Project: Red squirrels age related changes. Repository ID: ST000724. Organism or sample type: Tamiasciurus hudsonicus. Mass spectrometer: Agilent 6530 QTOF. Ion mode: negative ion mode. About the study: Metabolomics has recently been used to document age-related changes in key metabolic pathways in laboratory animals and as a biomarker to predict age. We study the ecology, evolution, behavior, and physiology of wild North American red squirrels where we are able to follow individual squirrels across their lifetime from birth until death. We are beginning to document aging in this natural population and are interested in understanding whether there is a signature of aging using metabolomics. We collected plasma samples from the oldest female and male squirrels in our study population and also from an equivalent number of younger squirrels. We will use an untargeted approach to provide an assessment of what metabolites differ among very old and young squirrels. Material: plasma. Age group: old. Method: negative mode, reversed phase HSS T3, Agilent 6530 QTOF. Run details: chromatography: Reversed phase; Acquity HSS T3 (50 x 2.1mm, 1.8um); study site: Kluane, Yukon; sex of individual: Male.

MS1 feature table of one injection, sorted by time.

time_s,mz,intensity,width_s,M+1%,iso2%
1641,814.587,2.3e3,7,48,-
1643,259.872,1.5e3,46,-,-
1645,183.856,1.7e3,44,-,-
1645,943.637,1.6e3,7,-,-
1646,886.651,3.0e3,8,-,-
1646,284.878,1.8e3,39,-,-
1646,847.657,1.5e3,6,-,-
1647,698.630,4.4e3,7,48,15
1647,102.933,3.4e3,11,12,-
1647,942.635,1.9e3,9,-,-
1647,688.602,8.8e3,7,47,51
1647,230.871,2.4e3,56,-,-
1647,782.578,1.8e3,7,48,-
1650,173.957,2.0e3,6,-,-
1650,188.903,1.5e3,6,-,-
1651,102.953,2.6e3,11,-,-
1652,681.521,1.5e3,7,41,-
1655,750.555,1.7e3,7,55,-
1656,755.556,1.9e3,7,-,-
1660,810.593,1.6e3,6,-,-
1661,888.569,1.4e3,48,41,-
1663,102.954,2.7e3,13,-,-
1664,102.933,3.2e3,13,-,-
1664,861.546,1.4e3,114,-,-
1665,230.870,2.4e3,14,-,-
1666,860.539,2.6e3,101,-,-
1667,781.568,1.5e3,5,-,-
1667,692.621,6.2e3,7,48,12
1670,102.942,3.2e3,6,-,-
1672,102.953,2.5e3,9,-,-
1675,102.933,3.2e3,9,-,-
1676,207.923,1.9e3,37,-,-
1677,995.664,2.6e3,9,59,22
1677,132.869,1.5e3,101,-,-
1677,164.922,1.9e3,3,-,-
1677,985.637,1.4e3,10,-,-
1678,927.677,5.6e3,9,56,23
1678,945.637,1.6e3,9,71,26
1678,849.662,4.0e3,9,54,44
1678,917.649,2.3e3,8,-,-
1679,860.543,2.1e3,4,-,-
1679,362.946,1.5e3,10,-,-
1679,197.807,1.4e3,13,-,-
1680,861.695,2.8e3,10,27,-
1680,192.928,1.7e3,25,-,-
1681,102.944,2.9e3,4,-,-
1685,859.535,4.9e3,108,-,-
1685,201.887,1.4e3,24,-,-
1692,658.592,3.4e3,8,50,40
1692,230.871,2.2e3,73,-,-
1692,754.566,6.2e3,8,60,25
1693,668.620,1.5e3,7,45,-
1695,164.922,2.0e3,16,-,-
1697,242.944,1.4e3,12,-,-
1699,164.923,1.9e3,11,-,-
1699,713.650,1.8e3,9,28,-
1700,702.617,8.4e3,8,46,42
1701,712.647,3.3e3,8,-,-
1701,796.587,1.7e3,8,55,-
1702,705.618,1.4e3,8,40,-
1706,780.582,3.8e3,8,68,26
1707,102.953,2.3e3,7,-,-
1707,684.608,2.3e3,8,51,49
1708,769.573,1.5e3,8,-,-
1708,138.895,1.4e3,61,-,-
1709,764.569,1.5e3,9,-,-
1709,680.621,9.0e3,8,50,15
1710,673.593,3.8e3,8,26,-
1717,102.943,3.5e3,10,-,-
1718,102.934,3.0e3,4,-,-
1718,102.953,2.6e3,4,-,-
1721,164.922,2.0e3,19,-,-
1722,792.580,2.0e3,9,67,31
1724,836.539,1.5e3,71,-,-
1725,284.877,1.8e3,57,-,-
1729,132.869,1.6e3,36,-,-
1737,164.923,2.1e3,50,-,-
1741,284.878,1.5e3,10,-,-
1743,102.945,3.4e3,14,-,-
1744,810.529,1.6e3,19,-,-
1752,674.607,1.5e3,8,45,-
1753,768.581,5.0e3,8,60,-
1754,672.606,2.9e3,9,62,-
1760,230.871,2.0e3,28,-,-
1762,173.926,4.0e3,5,-,-
1762,201.887,1.4e3,53,-,-
1763,101.024,2.9e3,15,-,-
1764,102.933,3.1e3,8,-,-
1765,102.954,2.7e3,8,-,-
1774,778.588,2.0e3,11,58,-
1778,102.954,2.6e3,6,-,-
1789,102.933,2.9e3,4,15,-
1795,102.943,3.0e3,4,-,-
